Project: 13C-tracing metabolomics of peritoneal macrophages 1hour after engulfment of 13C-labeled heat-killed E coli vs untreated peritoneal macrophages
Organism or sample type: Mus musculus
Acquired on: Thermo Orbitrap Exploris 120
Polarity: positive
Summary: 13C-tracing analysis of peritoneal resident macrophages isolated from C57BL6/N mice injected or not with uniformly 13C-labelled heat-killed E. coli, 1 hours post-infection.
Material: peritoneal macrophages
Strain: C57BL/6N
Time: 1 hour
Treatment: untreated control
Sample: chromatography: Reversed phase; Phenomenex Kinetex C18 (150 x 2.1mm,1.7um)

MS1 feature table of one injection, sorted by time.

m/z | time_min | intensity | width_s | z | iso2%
519.831 | 2.17 | 7.6e5 | 2 | 2 | -
756.554 | 2.17 | 7.2e5 | 18 | 1 | -
327.201 | 2.17 | 6.1e5 | 3 | 1 | -
785.589 | 2.17 | 6.1e5 | 22 | - | -
807.573 | 2.17 | 5.1e5 | 18 | - | -
517.353 | 2.17 | 5.0e5 | 2 | 2 | -
371.228 | 2.17 | 4.1e5 | 3 | 1 | -
792.590 | 2.17 | 3.1e5 | 14 | 1 | -
712.521 | 2.17 | 2.7e5 | 2 | - | -
76.055 | 2.17 | 2.3e5 | 1 | - | -
76.605 | 2.17 | 2.0e5 | 1 | - | -
835.605 | 2.17 | 1.9e5 | 18 | - | -
86.953 | 2.17 | 1.2e5 | 14 | - | -
661.393 | 2.17 | 1.2e5 | 1 | - | -
351.214 | 2.17 | 1.2e5 | 5 | - | -
775.637 | 2.17 | 9.5e4 | 12 | - | -
856.584 | 2.17 | 8.8e4 | 8 | - | -
504.309 | 2.17 | 6.9e4 | 2 | - | -
124.087 | 2.17 | 1.3e6 | 2 | - | -
113.071 | 2.17 | 1.3e6 | 2 | - | -
99.056 | 2.17 | 9.1e5 | 3 | - | -
283.175 | 2.17 | 8.0e5 | 3 | - | -
497.818 | 2.17 | 7.3e5 | 2 | 2 | -
101.071 | 2.17 | 7.3e5 | 2 | - | -
126.103 | 2.17 | 6.7e5 | 1 | - | -
97.076 | 2.17 | 5.5e5 | 1 | - | -
101.035 | 2.17 | 5.0e5 | 3 | - | -
140.082 | 2.17 | 4.4e5 | 7 | - | -
500.296 | 2.17 | 4.4e5 | 1 | 2 | -
495.340 | 2.17 | 4.4e5 | 2 | 2 | -
74.060 | 2.17 | 3.7e5 | 1 | - | -
112.087 | 2.17 | 3.7e5 | 6 | - | -
522.309 | 2.17 | 3.6e5 | 2 | 2 | -
668.495 | 2.17 | 3.6e5 | 2 | 1 | -
122.071 | 2.17 | 3.5e5 | 2 | - | -
578.273 | 2.17 | 3.4e5 | 5 | 1 | -
115.050 | 2.17 | 3.3e5 | 4 | - | -
71.714 | 2.17 | 2.5e5 | 2 | - | -
71.163 | 2.17 | 2.4e5 | 2 | - | -
151.097 | 2.17 | 1.7e5 | 6 | - | -
727.509 | 2.17 | 1.5e5 | 5 | - | -
95.061 | 2.17 | 1.5e5 | 2 | - | -
123.079 | 2.17 | 1.3e5 | 2 | - | -
486.827 | 2.17 | 1.2e5 | 1 | - | -
119.086 | 2.17 | 1.1e5 | 9 | - | -
372.293 | 2.17 | 1.1e5 | 6 | - | -
478.314 | 2.17 | 6.7e4 | 1 | - | -
191.143 | 2.18 | 1.4e6 | 2 | 1 | -
478.283 | 2.18 | 3.8e5 | 1 | 2 | -
489.305 | 2.18 | 1.2e5 | 1 | - | -
79.029 | 2.18 | 8.7e4 | 6 | - | -
385.379 | 2.18 | 7.6e5 | 2 | 1 | -
239.149 | 2.18 | 7.1e5 | 3 | - | -
475.805 | 2.18 | 6.5e5 | 2 | 2 | -
453.792 | 2.18 | 4.0e5 | 1 | 2 | -
456.269 | 2.18 | 3.5e5 | 1 | 2 | -
473.327 | 2.18 | 3.3e5 | 2 | 2 | -
66.822 | 2.18 | 2.8e5 | 2 | - | -
66.271 | 2.18 | 2.7e5 | 2 | - | -
327.271 | 2.18 | 1.7e5 | 14 | - | -
617.367 | 2.18 | 1.1e5 | 1 | - | -
505.335 | 2.18 | 1.0e5 | 1 | - | -
427.267 | 2.18 | 8.4e4 | 6 | - | -
66.933 | 2.18 | 8.0e4 | 1 | - | -
809.589 | 2.19 | 1.2e6 | 16 | - | -
794.606 | 2.19 | 1.2e6 | 18 | 1 | 29
536.416 | 2.19 | 5.2e5 | 2 | 1 | -
580.442 | 2.19 | 4.8e5 | 2 | 1 | -
772.622 | 2.19 | 4.6e5 | 22 | - | -
624.468 | 2.19 | 4.3e5 | 2 | 1 | -
833.589 | 2.19 | 2.6e5 | 15 | - | -
854.570 | 2.19 | 1.9e5 | 9 | - | -
636.424 | 2.19 | 1.8e5 | 5 | - | -
845.524 | 2.19 | 1.8e5 | 1 | - | -
461.309 | 2.19 | 1.5e5 | 1 | - | -
500.379 | 2.19 | 1.5e5 | 1 | - | -
836.617 | 2.19 | 1.5e5 | 17 | - | -
451.314 | 2.19 | 1.4e5 | 1 | - | -
456.353 | 2.19 | 1.2e5 | 2 | - | -
235.133 | 2.19 | 1.2e5 | 1 | - | -
797.589 | 2.19 | 1.1e5 | 13 | - | -
257.115 | 2.19 | 1.1e5 | 1 | - | -
529.313 | 2.19 | 1.1e5 | 2 | - | -
573.340 | 2.19 | 9.8e4 | 1 | - | -
790.576 | 2.19 | 9.8e4 | 1 | - | -
889.550 | 2.19 | 9.4e4 | 1 | - | -
560.502 | 2.19 | 9.0e4 | 6 | - | -
498.400 | 2.19 | 8.9e4 | 2 | - | -
89.843 | 2.19 | 8.1e4 | 12 | - | -
746.511 | 2.19 | 8.0e4 | 7 | - | -
300.290 | 2.19 | 1.0e6 | 2 | 1 | -
183.080 | 2.19 | 6.7e5 | 2 | 1 | -
195.123 | 2.19 | 4.9e5 | 2 | - | -
804.553 | 2.19 | 4.5e5 | 13 | - | -
830.568 | 2.19 | 3.6e5 | 11 | - | -
726.505 | 2.19 | 3.0e5 | 11 | - | -
337.235 | 2.19 | 2.5e5 | 2 | - | -
840.568 | 2.19 | 1.9e5 | 1 | - | -
434.256 | 2.19 | 1.4e5 | 1 | - | -
332.280 | 2.19 | 1.2e5 | 2 | - | -
341.269 | 2.19 | 1.2e5 | 1 | - | -
662.440 | 2.19 | 1.1e5 | 4 | - | -
288.253 | 2.19 | 1.1e5 | 1 | - | -
431.778 | 2.19 | 1.1e5 | 1 | - | -
727.999 | 2.19 | 9.7e4 | 3 | - | -
279.232 | 2.19 | 9.4e4 | 19 | - | -
457.314 | 2.19 | 9.4e4 | 5 | - | -
67.042 | 2.19 | 9.0e4 | 5 | - | -
740.557 | 2.19 | 8.0e4 | 5 | - | -
200.972 | 2.19 | 7.7e4 | 6 | - | -
580.289 | 2.19 | 7.5e4 | 3 | - | -
381.261 | 2.20 | 9.7e5 | 2 | 1 | -
376.306 | 2.20 | 6.9e5 | 2 | 1 | -
337.105 | 2.20 | 5.0e5 | 1 | - | -
360.363 | 2.20 | 4.8e5 | 2 | 1 | -
448.363 | 2.20 | 3.4e5 | 2 | 1 | -
492.390 | 2.20 | 3.3e5 | 2 | - | -
217.122 | 2.20 | 1.3e5 | 1 | - | -
180.081 | 2.20 | 1.2e5 | 2 | - | -
417.282 | 2.20 | 1.2e5 | 1 | - | -
322.272 | 2.20 | 1.1e5 | 1 | - | -
412.327 | 2.20 | 1.1e5 | 1 | - | -
203.143 | 2.20 | 9.2e4 | 1 | - | -
775.637 | 2.20 | 7.6e4 | 4 | - | -
307.188 | 2.20 | 1.3e6 | 2 | 1 | -
302.233 | 2.20 | 3.5e5 | 2 | - | -
285.206 | 2.20 | 2.1e5 | 2 | - | -
757.471 | 2.20 | 1.6e5 | 1 | - | -
404.337 | 2.20 | 1.6e5 | 2 | - | -
227.201 | 2.20 | 1.5e5 | 2 | - | -
249.182 | 2.20 | 1.4e5 | 1 | - | -
373.256 | 2.20 | 1.3e5 | 1 | - | -
329.230 | 2.20 | 1.3e5 | 2 | - | -
165.139 | 2.20 | 1.1e5 | 1 | - | -
754.571 | 2.20 | 1.0e5 | 15 | - | -
368.301 | 2.20 | 8.1e4 | 1 | - | -
283.263 | 2.20 | 1.6e5 | 11 | - | -
708.490 | 2.20 | 1.4e5 | 1 | - | -
129.128 | 2.20 | 1.2e5 | 1 | - | -
704.010 | 2.20 | 9.9e4 | 3 | - | -
110.519 | 2.20 | 7.7e4 | 2 | - | -
349.295 | 2.20 | 6.7e4 | 2 | - | -
393.321 | 2.20 | 6.6e4 | 2 | - | -
798.600 | 2.20 | 6.6e4 | 4 | - | -
110.522 | 2.21 | 3.8e5 | 3 | - | -
361.233 | 2.21 | 2.0e5 | 1 | - | -
454.389 | 2.21 | 1.4e5 | 1 | - | -
713.445 | 2.21 | 1.3e5 | 2 | - | -
339.251 | 2.21 | 9.4e4 | 3 | - | -
701.532 | 2.21 | 9.3e4 | 19 | - | -
253.216 | 2.21 | 9.0e4 | 1 | - | -
281.248 | 2.21 | 1.1e6 | 2 | 1 | -
209.154 | 2.21 | 4.9e5 | 2 | - | -
675.544 | 2.21 | 3.2e5 | 16 | - | -
317.269 | 2.21 | 3.1e5 | 2 | - | -
263.237 | 2.21 | 2.1e5 | 2 | - | -
227.124 | 2.21 | 1.3e5 | 1 | - | -
120.056 | 2.21 | 1.2e5 | 5 | - | -
778.575 | 2.21 | 1.1e5 | 16 | - | -
669.419 | 2.21 | 1.1e5 | 1 | - | -
412.215 | 2.21 | 8.3e4 | 1 | - | -
773.590 | 2.21 | 7.7e4 | 7 | - | -
149.060 | 2.22 | 1.3e6 | 1 | - | -
113.071 | 2.22 | 1.2e6 | 1 | - | -
99.056 | 2.22 | 1.1e6 | 1 | - | -
87.092 | 2.22 | 6.9e5 | 1 | - | -
95.049 | 2.22 | 3.1e5 | 2 | - | -
199.169 | 2.22 | 2.1e5 | 4 | - | -
123.080 | 2.22 | 2.0e5 | 3 | - | -
121.029 | 2.22 | 1.9e5 | 2 | - | -
208.097 | 2.22 | 1.7e5 | 1 | - | -
420.764 | 2.22 | 1.0e5 | 5 | - | -
169.145 | 2.22 | 8.8e4 | 4 | - | -
740.644 | 2.22 | 7.9e4 | 4 | - | -
502.293 | 2.22 | 6.9e5 | 2 | 1 | -
201.185 | 2.22 | 2.3e5 | 2 | - | -
231.232 | 2.22 | 2.0e5 | 2 | - | -
111.522 | 2.22 | 1.5e5 | 4 | - | -
454.257 | 2.22 | 1.2e5 | 2 | - | -
703.509 | 2.22 | 1.2e5 | 3 | - | -
152.118 | 2.22 | 9.7e4 | 4 | - | -
111.117 | 2.22 | 9.5e4 | 4 | - | -
782.061 | 2.22 | 8.7e4 | 6 | - | -
524.275 | 2.22 | 8.3e4 | 2 | - | -
769.054 | 2.22 | 8.2e4 | 4 | - | -
553.335 | 2.22 | 7.8e4 | 1 | - | -
213.221 | 2.22 | 7.7e4 | 1 | - | -
424.363 | 2.22 | 7.4e4 | 2 | - | -
829.556 | 2.22 | 6.5e4 | 2 | - | -
784.586 | 2.23 | 1.2e6 | 21 | - | -
806.570 | 2.23 | 8.7e5 | 20 | - | -
622.408 | 2.23 | 4.8e5 | 5 | - | -
182.009 | 2.23 | 1.8e5 | 1 | - | -
281.138 | 2.23 | 1.8e5 | 1 | - | -
742.539 | 2.23 | 1.7e5 | 20 | - | -
149.023 | 2.23 | 1.7e5 | 1 | - | -
279.159 | 2.23 | 1.4e5 | 1 | - | -
509.309 | 2.23 | 1.2e5 | 1 | - | -
600.484 | 2.23 | 1.1e5 | 1 | - | -
429.319 | 2.23 | 9.6e4 | 3 | - | -
581.366 | 2.23 | 8.9e4 | 1 | - | -
730.574 | 2.23 | 8.9e4 | 5 | - | -
815.637 | 2.23 | 8.3e4 | 4 | - | -
838.632 | 2.23 | 7.7e4 | 2 | - | -
539.523 | 2.23 | 7.6e4 | 3 | - | -
727.547 | 2.23 | 7.5e4 | 4 | - | -
556.288 | 2.23 | 5.9e5 | 2 | 1 | -
705.590 | 2.23 | 3.4e5 | 7 | - | -
676.547 | 2.23 | 1.6e5 | 12 | - | -
559.518 | 2.23 | 1.4e5 | 7 | - | -
705.986 | 2.23 | 1.3e5 | 4 | - | -
813.621 | 2.23 | 1.3e5 | 21 | - | -
634.408 | 2.23 | 1.2e5 | 2 | - | -
670.206 | 2.23 | 1.1e5 | 4 | 1 | -
795.068 | 2.23 | 9.5e4 | 3 | - | -
537.536 | 2.23 | 9.1e4 | 3 | - | -
88.509 | 2.23 | 8.5e4 | 1 | - | -
772.077 | 2.23 | 7.1e4 | 4 | - | -
805.557 | 2.24 | 2.2e5 | 11 | - | -
205.159 | 2.24 | 2.0e5 | 2 | - | -
673.923 | 2.24 | 1.3e5 | 1 | - | -
778.537 | 2.24 | 1.1e5 | 8 | - | -
465.283 | 2.24 | 9.9e4 | 2 | - | -
611.857 | 2.24 | 9.5e4 | 1 | - | -
186.185 | 2.24 | 9.5e4 | 3 | - | -
675.161 | 2.24 | 9.0e4 | 6 | - | -
279.101 | 2.24 | 7.1e4 | 1 | - | -
115.050 | 2.24 | 3.5e5 | 1 | - | -
400.379 | 2.24 | 3.0e5 | 2 | 1 | -
651.910 | 2.24 | 2.1e5 | 1 | 2 | -
649.432 | 2.24 | 1.6e5 | 1 | - | -
385.293 | 2.24 | 1.3e5 | 5 | - | -
87.055 | 2.24 | 1.1e5 | 2 | - | -
487.324 | 2.24 | 6.6e4 | 1 | - | -
629.897 | 2.25 | 3.7e5 | 2 | 2 | -
623.412 | 2.25 | 1.8e5 | 5 | - | -
644.390 | 2.25 | 1.4e5 | 4 | - | -
426.218 | 2.25 | 1.3e5 | 10 | - | -
632.375 | 2.25 | 1.2e5 | 1 | - | -
592.860 | 2.25 | 1.2e5 | 1 | - | -
421.256 | 2.25 | 8.5e4 | 1 | - | -
614.873 | 2.25 | 8.0e4 | 1 | - | -
321.240 | 2.25 | 7.8e4 | 6 | - | -
589.844 | 2.25 | 7.4e4 | 1 | - | -
607.884 | 2.25 | 5.7e5 | 2 | 2 | -
605.406 | 2.25 | 4.9e5 | 2 | 2 | -
627.419 | 2.25 | 2.7e5 | 1 | 2 | -
683.973 | 2.25 | 2.5e5 | 2 | 2 | -
233.117 | 2.25 | 2.4e5 | 2 | - | -
772.525 | 2.25 | 1.9e5 | 15 | 1 | -
610.361 | 2.25 | 1.7e5 | 1 | 2 | -
164.083 | 2.25 | 1.7e5 | 1 | - | -
546.356 | 2.25 | 1.7e5 | 2 | 2 | -
568.369 | 2.25 | 1.3e5 | 1 | - | -
553.391 | 2.25 | 1.1e5 | 6 | - | -
791.578 | 2.25 | 7.3e4 | 2 | - | -
758.062 | 2.25 | 7.1e4 | 2 | - | -
312.363 | 2.25 | 5.6e5 | 2 | 1 | -
554.288 | 2.25 | 3.8e5 | 2 | 1 | -
816.589 | 2.25 | 2.0e5 | 11 | 1 | -
570.847 | 2.25 | 1.6e5 | 1 | - | -
686.451 | 2.25 | 1.1e5 | 2 | - | -
478.293 | 2.25 | 1.1e5 | 2 | - | -
113.017 | 2.25 | 1.0e5 | 5 | - | -
742.651 | 2.25 | 7.7e4 | 3 | - | -
585.871 | 2.26 | 9.7e5 | 2 | 2 | -
583.393 | 2.26 | 7.6e5 | 2 | 2 | -
588.348 | 2.26 | 3.8e5 | 2 | 2 | -
526.821 | 2.26 | 2.6e5 | 1 | 2 | -
548.834 | 2.26 | 2.3e5 | 1 | 2 | -
435.272 | 2.26 | 1.9e5 | 1 | - | -
681.495 | 2.26 | 1.7e5 | 3 | 2 | -
113.096 | 2.26 | 1.4e5 | 1 | - | -
545.817 | 2.26 | 1.0e5 | 1 | - | -
198.185 | 2.26 | 1.0e5 | 1 | - | -
115.076 | 2.26 | 9.3e4 | 1 | - | -
321.204 | 2.26 | 9.0e4 | 2 | - | -
566.335 | 2.26 | 6.8e5 | 2 | 2 | -
504.808 | 2.26 | 3.9e5 | 2 | 2 | -
502.330 | 2.26 | 2.1e5 | 2 | - | -
524.343 | 2.26 | 1.8e5 | 2 | - | -
507.285 | 2.26 | 1.8e5 | 1 | - | -
479.298 | 2.26 | 1.6e5 | 2 | - | -
552.866 | 2.26 | 1.6e5 | 1 | - | -
555.344 | 2.26 | 1.5e5 | 1 | - | -
523.324 | 2.26 | 1.2e5 | 1 | - | -
114.092 | 2.26 | 8.8e4 | 7 | - | -
575.396 | 2.26 | 7.9e4 | 1 | - | -
544.322 | 2.27 | 1.3e6 | 2 | 2 | -
530.853 | 2.27 | 2.8e5 | 1 | - | -
407.183 | 2.27 | 2.4e5 | 1 | - | -
533.331 | 2.27 | 2.2e5 | 1 | 2 | -
485.272 | 2.27 | 2.1e5 | 1 | - | -
103.131 | 2.27 | 1.1e5 | 9 | - | -
118.528 | 2.27 | 1.1e5 | 7 | - | -
482.794 | 2.27 | 3.8e5 | 2 | 2 | -
197.154 | 2.27 | 3.4e5 | 2 | - | -
311.164 | 2.27 | 3.4e5 | 1 | - | -
333.146 | 2.27 | 2.3e5 | 1 | - | -
533.847 | 2.27 | 1.9e5 | 1 | 2 | -
319.224 | 2.27 | 1.8e5 | 4 | - | -
272.222 | 2.27 | 1.5e5 | 1 | - | -
553.884 | 2.27 | 1.1e5 | 1 | - | -
486.827 | 2.28 | 1.1e6 | 2 | 2 | -
209.154 | 2.28 | 8.7e5 | 2 | - | -
508.840 | 2.28 | 7.1e5 | 1 | 2 | -
511.318 | 2.28 | 4.6e5 | 2 | 2 | -
659.482 | 2.28 | 4.3e5 | 2 | 2 | -
810.522 | 2.28 | 3.7e5 | 2 | 1 | -
460.781 | 2.28 | 3.4e5 | 1 | 2 | -
480.272 | 2.28 | 3.2e5 | 3 | - | -
531.369 | 2.28 | 3.1e5 | 2 | 2 | -
444.405 | 2.28 | 3.1e5 | 1 | - | -
470.369 | 2.28 | 2.9e5 | 1 | - | -
610.185 | 2.28 | 2.7e5 | 6 | 1 | -
426.343 | 2.28 | 1.9e5 | 1 | - | -
480.318 | 2.28 | 1.5e5 | 1 | - | -
854.547 | 2.28 | 1.5e5 | 2 | - | -
566.176 | 2.28 | 1.1e5 | 2 | - | -
536.166 | 2.28 | 1.1e5 | 8 | - | -
530.297 | 2.28 | 9.6e4 | 1 | - | -
399.250 | 2.28 | 9.2e4 | 4 | - | -
748.528 | 2.28 | 8.5e4 | 5 | - | -
664.939 | 2.28 | 8.0e4 | 1 | - | -
489.305 | 2.28 | 9.0e5 | 1 | 2 | -
509.356 | 2.28 | 5.4e5 | 2 | 2 | -
766.496 | 2.28 | 4.8e5 | 2 | 1 | -
511.834 | 2.28 | 4.2e5 | 2 | 2 | -
661.960 | 2.28 | 3.8e5 | 2 | 2 | -
972.647 | 2.28 | 3.4e5 | 1 | - | -
431.298 | 2.28 | 2.2e5 | 2 | - | -
549.150 | 2.28 | 2.0e5 | 3 | - | -
238.217 | 2.28 | 1.8e5 | 1 | - | -
505.804 | 2.28 | 1.6e5 | 1 | - | -
441.246 | 2.28 | 1.4e5 | 2 | - | -
859.503 | 2.28 | 1.3e5 | 1 | - | -
475.324 | 2.28 | 1.3e5 | 2 | - | -
606.422 | 2.28 | 1.1e5 | 2 | - | -
527.819 | 2.28 | 1.1e5 | 1 | - | -
394.338 | 2.28 | 8.4e4 | 4 | - | -
128.118 | 2.29 | 1.2e6 | 3 | - | -
87.092 | 2.29 | 1.2e6 | 3 | - | -
464.814 | 2.29 | 1.2e6 | 2 | 2 | -
101.071 | 2.29 | 1.1e6 | 3 | - | -
126.103 | 2.29 | 1.1e6 | 3 | - | -
467.291 | 2.29 | 1.1e6 | 1 | 2 | -
722.469 | 2.29 | 7.9e5 | 2 | 1 | -
97.076 | 2.29 | 7.7e5 | 3 | - | -
489.820 | 2.29 | 5.3e5 | 1 | - | -
771.451 | 2.29 | 4.3e5 | 2 | 1 | -
387.272 | 2.29 | 4.2e5 | 2 | - | -
88.076 | 2.29 | 3.0e5 | 8 | - | -
815.477 | 2.29 | 2.9e5 | 1 | - | -
483.792 | 2.29 | 2.5e5 | 1 | - | -
486.269 | 2.29 | 2.2e5 | 1 | - | -
382.316 | 2.29 | 2.0e5 | 2 | - | -
271.227 | 2.29 | 2.0e5 | 2 | - | -
90.507 | 2.29 | 1.6e5 | 4 | - | -
72.081 | 2.29 | 1.2e5 | 2 | - | -
445.278 | 2.29 | 1.3e6 | 1 | 2 | -
933.576 | 2.29 | 1.3e6 | 2 | 1 | 16
678.443 | 2.29 | 1.3e6 | 2 | 1 | -
442.801 | 2.29 | 1.2e6 | 2 | 2 | -
683.398 | 2.29 | 8.3e5 | 2 | 1 | -
111.092 | 2.29 | 7.9e5 | 2 | - | -
243.136 | 2.29 | 7.0e5 | 1 | - | -
727.425 | 2.29 | 6.3e5 | 2 | 1 | -
112.087 | 2.29 | 6.1e5 | 4 | - | -
153.114 | 2.29 | 6.0e5 | 2 | - | -
343.246 | 2.29 | 4.6e5 | 2 | - | -
151.098 | 2.29 | 3.9e5 | 2 | - | -
155.129 | 2.29 | 3.4e5 | 2 | - | -
74.060 | 2.29 | 3.1e5 | 3 | - | -
378.225 | 2.29 | 2.9e5 | 2 | - | -
138.103 | 2.29 | 2.8e5 | 3 | - | -
129.066 | 2.29 | 2.8e5 | 2 | - | -
165.114 | 2.29 | 2.7e5 | 2 | - | -
487.342 | 2.29 | 2.5e5 | 2 | 2 | -
167.129 | 2.29 | 2.2e5 | 2 | - | -
103.087 | 2.29 | 2.2e5 | 3 | - | -
751.496 | 2.29 | 2.1e5 | 1 | - | -
115.087 | 2.29 | 2.0e5 | 2 | - | -
87.055 | 2.29 | 1.9e5 | 1 | - | -
194.140 | 2.29 | 1.8e5 | 2 | - | -
338.290 | 2.29 | 1.6e5 | 1 | - | -
562.395 | 2.29 | 1.2e5 | 2 | - | -
905.524 | 2.29 | 3.6e5 | 1 | - | -
707.469 | 2.29 | 3.4e5 | 1 | - | -
98.289 | 2.29 | 2.8e5 | 1 | - | -
299.219 | 2.29 | 2.6e5 | 2 | - | -
912.626 | 2.29 | 2.0e5 | 1 | - | -
662.963 | 2.29 | 1.5e5 | 3 | - | -
138.066 | 2.29 | 1.2e5 | 4 | - | -
423.265 | 2.30 | 1.3e6 | 2 | 2 | -
267.172 | 2.30 | 1.0e6 | 2 | - | -
93.397 | 2.30 | 8.9e5 | 1 | - | -
420.788 | 2.30 | 7.5e5 | 2 | 2 | -
861.498 | 2.30 | 7.2e5 | 1 | 1 | -
776.560 | 2.30 | 6.7e5 | 15 | 1 | -
93.948 | 2.30 | 6.7e5 | 1 | - | -
